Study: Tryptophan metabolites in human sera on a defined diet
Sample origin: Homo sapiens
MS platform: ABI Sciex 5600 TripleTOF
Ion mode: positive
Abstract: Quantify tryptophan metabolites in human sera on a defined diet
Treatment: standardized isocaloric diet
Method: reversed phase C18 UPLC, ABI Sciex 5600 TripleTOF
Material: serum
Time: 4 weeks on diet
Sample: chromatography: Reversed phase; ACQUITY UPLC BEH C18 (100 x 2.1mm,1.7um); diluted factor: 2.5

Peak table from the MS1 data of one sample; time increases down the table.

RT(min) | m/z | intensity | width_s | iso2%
0.65 | 111.019 | 7.5e2 | 9 | -
0.65 | 84.966 | 7.0e2 | 9 | -
0.65 | 112.016 | 6.5e2 | 9 | -
0.65 | 56.968 | 3.4e2 | 9 | -
0.65 | 67.026 | 3.3e2 | 14 | -
0.65 | 68.987 | 3.2e2 | 7 | -
0.65 | 125.998 | 2.4e2 | 12 | -
0.65 | 66.023 | 2.3e2 | 7 | -
0.65 | 235.196 | 1.6e2 | 16 | -
0.65 | 188.195 | 1.3e2 | 7 | -
0.65 | 155.196 | 9.7e1 | 9 | -
0.65 | 239.266 | 9.6e1 | 21 | -
0.65 | 273.201 | 7.1e1 | 21 | -
0.69 | 275.924 | 3.9e2 | 11 | -
0.69 | 253.939 | 2.9e2 | 7 | -
0.69 | 251.191 | 8.9e1 | 12 | -
0.73 | 147.128 | 1.1e3 | 14 | -
0.73 | 288.957 | 1.1e3 | 11 | -
0.73 | 476.968 | 9.1e2 | 9 | -
0.73 | 424.950 | 7.6e2 | 9 | -
0.73 | 340.975 | 5.9e2 | 9 | -
0.73 | 176.140 | 4.3e2 | 21 | -
0.73 | 169.113 | 3.6e2 | 30 | -
0.73 | 356.953 | 2.2e2 | 11 | -
0.73 | 411.919 | 2.0e2 | 9 | -
0.73 | 442.926 | 9.4e1 | 11 | -
0.77 | 355.103 | 1.1e3 | 16 | -
0.77 | 463.086 | 1.1e3 | 14 | -
0.77 | 313.075 | 9.0e2 | 16 | -
0.77 | 413.318 | 8.3e2 | 11 | -
0.77 | 335.167 | 8.1e2 | 16 | -
0.77 | 177.080 | 7.2e2 | 16 | -
0.77 | 492.948 | 4.6e2 | 11 | -
0.77 | 404.052 | 4.0e2 | 11 | -
0.77 | 287.105 | 3.3e2 | 14 | -
0.77 | 423.100 | 3.3e2 | 11 | -
0.77 | 449.068 | 3.3e2 | 11 | -
0.77 | 393.347 | 2.8e2 | 11 | -
0.77 | 421.329 | 2.0e2 | 9 | -
0.77 | 245.077 | 1.4e2 | 11 | -
0.77 | 205.177 | 7.2e1 | 14 | -
0.77 | 194.102 | 6.9e1 | 18 | -
0.77 | 181.114 | 6.9e1 | 28 | -
0.81 | 395.090 | 4.6e2 | 14 | -
0.81 | 389.330 | 3.6e2 | 11 | -
0.81 | 243.958 | 3.2e2 | 11 | -
0.81 | 429.604 | 3.2e2 | 11 | -
0.81 | 259.095 | 2.7e2 | 14 | -
0.81 | 381.072 | 2.6e2 | 14 | -
0.81 | 343.067 | 2.5e2 | 11 | -
0.81 | 351.145 | 2.4e2 | 14 | -
0.81 | 393.132 | 2.2e2 | 14 | -
0.81 | 369.121 | 1.5e2 | 11 | -
0.81 | 207.074 | 1.3e2 | 11 | -
0.81 | 275.196 | 9.0e1 | 11 | -
0.81 | 273.145 | 7.6e1 | 14 | -
0.85 | 310.952 | 9.5e2 | 11 | -
0.85 | 185.063 | 1.5e2 | 21 | -
0.85 | 326.929 | 1.3e2 | 9 | -
0.85 | 172.076 | 7.3e1 | 14 | -
0.88 | 472.052 | 9.9e2 | 11 | -
0.88 | 244.953 | 8.1e2 | 14 | -
0.88 | 491.098 | 4.8e2 | 11 | -
0.88 | 394.924 | 3.9e2 | 11 | -
0.88 | 462.921 | 3.8e2 | 11 | -
0.88 | 160.985 | 3.3e2 | 11 | -
0.88 | 205.114 | 2.4e2 | 14 | -
0.88 | 361.826 | 2.3e2 | 11 | -
0.88 | 239.117 | 2.3e2 | 18 | -
0.88 | 331.188 | 2.0e2 | 14 | -
0.88 | 213.100 | 1.4e2 | 11 | -
0.88 | 202.091 | 1.0e2 | 14 | -
0.92 | 178.078 | 8.9e2 | 18 | -
0.92 | 170.110 | 8.8e2 | 32 | -
0.96 | 214.081 | 4.3e2 | 21 | -
0.96 | 115.096 | 4.0e2 | 12 | -
0.96 | 103.048 | 3.3e2 | 14 | -
1.00 | 309.167 | 1.1e3 | 18 | -
1.00 | 145.064 | 7.6e2 | 16 | -
1.00 | 138.066 | 7.2e2 | 11 | -
1.00 | 127.051 | 4.3e2 | 14 | -
1.00 | 134.057 | 4.2e2 | 7 | -
1.00 | 371.078 | 2.8e2 | 18 | -
1.00 | 129.114 | 2.5e2 | 18 | -
1.04 | 226.118 | 1.1e3 | 12 | -
1.04 | 287.144 | 9.3e2 | 7 | -
1.04 | 97.036 | 6.8e2 | 9 | -
1.04 | 85.035 | 5.9e2 | 11 | -
1.04 | 282.117 | 3.4e2 | 9 | -
1.04 | 225.282 | 2.8e2 | 21 | -
1.04 | 99.052 | 2.1e2 | 25 | -
1.04 | 88.046 | 1.2e2 | 14 | -
1.08 | 305.183 | 1.1e3 | 7 | -
1.08 | 187.078 | 9.7e2 | 14 | -
1.08 | 234.009 | 8.9e2 | 14 | -
1.08 | 200.069 | 5.1e2 | 9 | -
1.08 | 219.072 | 4.1e2 | 9 | -
1.08 | 236.024 | 1.8e2 | 16 | -
1.11 | 249.137 | 1.1e3 | 11 | -
1.11 | 241.182 | 1.1e3 | 18 | -
1.11 | 219.121 | 1.1e3 | 9 | -
1.11 | 158.977 | 8.5e2 | 9 | -
1.11 | 173.110 | 8.0e2 | 14 | -
1.11 | 96.968 | 7.1e2 | 7 | -
1.11 | 142.100 | 6.5e2 | 14 | -
1.11 | 200.090 | 6.5e2 | 14 | -
1.11 | 130.978 | 5.7e2 | 7 | -
1.11 | 112.965 | 5.0e2 | 14 | -
1.11 | 215.995 | 3.2e2 | 9 | -
1.11 | 113.972 | 2.0e2 | 9 | -
1.11 | 145.944 | 1.6e2 | 14 | -
1.15 | 102.063 | 7.5e2 | 11 | -
1.15 | 56.052 | 7.0e2 | 9 | -
1.15 | 162.092 | 6.8e2 | 9 | -
1.15 | 123.066 | 4.2e2 | 9 | -
1.15 | 291.102 | 1.3e2 | 11 | -
1.19 | 115.060 | 3.8e2 | 9 | -
1.19 | 114.040 | 1.7e2 | 16 | -
1.23 | 148.111 | 9.8e2 | 11 | -
1.23 | 91.062 | 4.3e2 | 11 | -
1.23 | 268.135 | 1.5e2 | 14 | -
1.23 | 242.284 | 1.3e2 | 16 | -
1.27 | 157.113 | 5.0e2 | 16 | -
1.27 | 153.056 | 3.2e2 | 9 | -
1.27 | 256.160 | 1.9e2 | 21 | -
1.27 | 69.074 | 1.6e2 | 9 | -
1.27 | 177.106 | 1.5e2 | 9 | -
1.31 | 206.010 | 1.0e3 | 14 | -
1.31 | 274.125 | 3.1e2 | 11 | -
1.31 | 113.046 | 2.8e2 | 18 | -
1.31 | 175.010 | 1.8e2 | 11 | -
1.31 | 311.059 | 1.5e2 | 11 | -
1.31 | 87.025 | 9.7e1 | 9 | -
1.31 | 197.076 | 8.0e1 | 30 | -
1.31 | 128.998 | 7.7e1 | 9 | -
1.31 | 159.129 | 7.5e1 | 21 | -
1.31 | 141.000 | 7.3e1 | 14 | -
1.34 | 215.042 | 7.0e2 | 7 | -
1.34 | 204.122 | 4.1e2 | 11 | -
1.34 | 111.017 | 2.8e2 | 9 | -
1.34 | 129.031 | 2.7e2 | 9 | -
1.34 | 226.105 | 2.0e2 | 11 | -
1.38 | 130.062 | 1.1e3 | 23 | -
1.38 | 253.148 | 3.8e2 | 14 | -
1.38 | 291.107 | 6.9e1 | 16 | -
1.42 | 418.248 | 3.4e2 | 11 | -
1.42 | 147.091 | 2.9e2 | 14 | -
1.42 | 352.355 | 2.5e2 | 18 | -
1.42 | 267.091 | 2.1e2 | 9 | -
1.42 | 256.996 | 2.0e2 | 11 | -
1.42 | 154.101 | 1.7e2 | 16 | -
1.42 | 258.994 | 1.6e2 | 9 | -
1.42 | 465.508 | 1.3e2 | 32 | -
1.42 | 156.083 | 1.1e2 | 14 | -
1.42 | 167.125 | 8.7e1 | 51 | -
1.42 | 371.362 | 8.2e1 | 28 | -
1.42 | 131.704 | 7.3e1 | 14 | -
1.42 | 166.917 | 7.2e1 | 23 | -
1.42 | 120.091 | 6.7e1 | 18 | -
1.46 | 55.013 | 1.7e2 | 16 | -
1.46 | 200.095 | 1.4e2 | 18 | -
1.46 | 180.120 | 9.6e1 | 28 | -
1.46 | 327.117 | 6.6e1 | 23 | -
1.50 | 114.065 | 1.2e3 | 11 | -
1.50 | 127.051 | 3.3e2 | 51 | -
1.50 | 391.333 | 3.3e2 | 18 | -
1.50 | 279.127 | 2.4e2 | 34 | -
1.50 | 263.202 | 2.2e2 | 14 | -
1.50 | 384.350 | 2.2e2 | 11 | -
1.50 | 143.047 | 2.2e2 | 16 | -
1.50 | 297.292 | 2.1e2 | 14 | -
1.50 | 85.035 | 2.0e2 | 34 | -
1.50 | 181.072 | 2.0e2 | 11 | -
1.50 | 97.036 | 1.9e2 | 16 | -
1.50 | 200.125 | 1.9e2 | 14 | -
1.50 | 198.145 | 1.9e2 | 16 | -
1.50 | 220.205 | 1.7e2 | 28 | -
1.50 | 199.093 | 1.6e2 | 9 | -
1.50 | 96.052 | 1.6e2 | 48 | -
1.50 | 239.264 | 1.5e2 | 14 | -
1.50 | 224.094 | 1.4e2 | 14 | -
1.50 | 111.053 | 1.4e2 | 9 | -
1.50 | 204.108 | 1.3e2 | 7 | -
1.50 | 131.130 | 1.2e2 | 16 | -
1.50 | 179.127 | 1.2e2 | 14 | -
1.50 | 373.146 | 1.2e2 | 14 | -
1.50 | 139.099 | 1.1e2 | 9 | -
1.50 | 188.149 | 1.1e2 | 16 | -
1.50 | 153.143 | 1.1e2 | 16 | -
1.50 | 128.046 | 1.1e2 | 11 | -
1.50 | 216.124 | 1.1e2 | 11 | -
1.50 | 228.008 | 1.1e2 | 16 | -
1.50 | 282.313 | 1.1e2 | 16 | -
1.50 | 141.106 | 9.8e1 | 11 | -
1.50 | 181.141 | 9.6e1 | 11 | -
1.50 | 129.066 | 9.4e1 | 16 | -
1.50 | 270.313 | 9.2e1 | 16 | -
1.50 | 383.346 | 8.8e1 | 14 | -
1.50 | 73.034 | 8.3e1 | 12 | -
1.50 | 100.048 | 8.3e1 | 23 | -
